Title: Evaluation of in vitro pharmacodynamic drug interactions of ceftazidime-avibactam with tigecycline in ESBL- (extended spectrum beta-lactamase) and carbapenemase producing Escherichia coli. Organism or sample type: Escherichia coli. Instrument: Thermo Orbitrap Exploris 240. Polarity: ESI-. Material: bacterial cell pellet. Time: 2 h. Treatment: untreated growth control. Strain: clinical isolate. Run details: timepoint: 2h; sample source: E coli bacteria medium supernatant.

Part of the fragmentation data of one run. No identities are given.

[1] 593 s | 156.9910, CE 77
113.9142[4]
112.9231[6]
96.8613[4]
59.0140[100]

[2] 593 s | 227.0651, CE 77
145.0622[100]
127.0518[40]
104.9879[17]

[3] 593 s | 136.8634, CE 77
136.8630[100]
94.9808[4]
93.9399[4]
47.0253[4]

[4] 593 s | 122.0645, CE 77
122.0648[20]
94.0301[12]
76.0316[100]
68.9037[9]
61.9885[51]

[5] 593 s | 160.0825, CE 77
160.0830[100]
143.0558[65]
98.0628[45]
57.8913[23]

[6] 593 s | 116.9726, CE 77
99.9261[100]
98.3306[21]
59.0142[34]
56.5460[23]
52.5592[19]

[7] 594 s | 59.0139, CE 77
59.0140[100]
42.7071[18]

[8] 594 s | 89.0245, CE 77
89.0245[100]
43.0190[33]

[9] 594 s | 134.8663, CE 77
134.8656[100]
123.1004[1]
111.6881[1]
110.8255[1]
71.8642[1]
57.7751[1]
53.6502[1]
42.7614[1]

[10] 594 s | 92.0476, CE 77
92.0475[100]
65.0146[9]
55.4970[8]

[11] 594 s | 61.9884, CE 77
61.9885[100]
45.9935[7]

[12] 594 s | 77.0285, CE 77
77.0286[100]
72.8211[3]
66.7982[3]
64.8117[3]

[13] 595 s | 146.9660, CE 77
61.9885[100]
45.9935[3]

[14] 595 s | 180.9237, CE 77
180.9235[35]
171.1357[8]
112.9231[13]
83.0253[100]
74.0236[7]

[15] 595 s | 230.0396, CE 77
145.0618[14]
93.9108[6]
84.9850[7]
61.9884[100]
58.0035[7]

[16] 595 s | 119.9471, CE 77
119.9475[5]
61.9885[100]
59.0029[5]

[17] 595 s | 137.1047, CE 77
137.1048[100]
94.9808[18]
76.9705[11]

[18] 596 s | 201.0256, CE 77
201.0259[9]
157.0360[7]
59.0139[100]

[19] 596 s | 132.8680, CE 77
132.8681[100]
103.9393[2]
85.0167[2]
76.9473[1]
65.0143[2]

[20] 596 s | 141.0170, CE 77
59.0139[100]

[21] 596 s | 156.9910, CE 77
59.0139[100]
49.9257[5]

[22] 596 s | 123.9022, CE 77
123.9022[100]
94.0299[2]
49.0081[3]
47.4618[3]

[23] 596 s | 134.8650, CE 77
134.8656[100]
98.8916[1]
76.1608[1]
62.1120[1]
53.3427[1]
42.4013[1]
40.8068[1]

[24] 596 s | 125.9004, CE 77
125.9000[100]
63.7483[3]
57.7539[3]

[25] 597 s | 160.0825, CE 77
160.0824[100]
143.0565[38]
137.1022[12]
115.0897[16]
98.0630[72]
85.0600[13]
84.0521[14]
74.0162[15]
67.0592[13]

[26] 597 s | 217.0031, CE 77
217.0041[15]
174.9924[33]
116.5340[8]
112.7528[7]
72.7274[8]
59.0139[100]

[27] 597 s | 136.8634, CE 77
136.8630[100]
94.9812[4]
45.9987[3]
42.0112[3]

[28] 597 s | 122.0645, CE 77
122.0645[30]
96.0425[12]
76.0316[100]
61.9885[58]

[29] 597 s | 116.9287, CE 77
116.9289[100]
99.9262[38]
92.7474[7]
71.6517[7]
53.7235[8]
42.3773[8]
40.8200[9]

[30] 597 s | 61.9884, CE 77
61.9884[100]
45.9935[7]

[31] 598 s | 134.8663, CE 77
134.8656[100]
93.5206[2]
54.9760[2]
42.5609[2]

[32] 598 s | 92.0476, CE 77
92.0478[100]
65.0146[14]
58.0696[11]

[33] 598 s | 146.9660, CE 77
61.9884[100]
45.9935[4]

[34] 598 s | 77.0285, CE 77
77.0286[100]
61.8649[8]
45.5765[7]
44.8999[8]
43.4090[8]
42.4659[8]

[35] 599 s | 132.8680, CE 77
132.8680[100]
120.0121[1]
83.2337[1]
62.4248[1]
55.5349[1]
51.0005[1]

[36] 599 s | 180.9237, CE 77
180.9236[23]
169.8147[11]
112.9227[12]
83.0253[100]

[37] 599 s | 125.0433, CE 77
104.9371[3]
96.1697[3]
81.4779[3]
81.3563[3]
76.8405[3]
59.0139[100]
44.0723[3]

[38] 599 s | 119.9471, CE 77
63.0744[5]
61.9884[100]

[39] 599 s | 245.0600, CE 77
160.0822[100]
121.2666[18]
62.8490[19]
61.9885[58]

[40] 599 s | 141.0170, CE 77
59.0139[100]
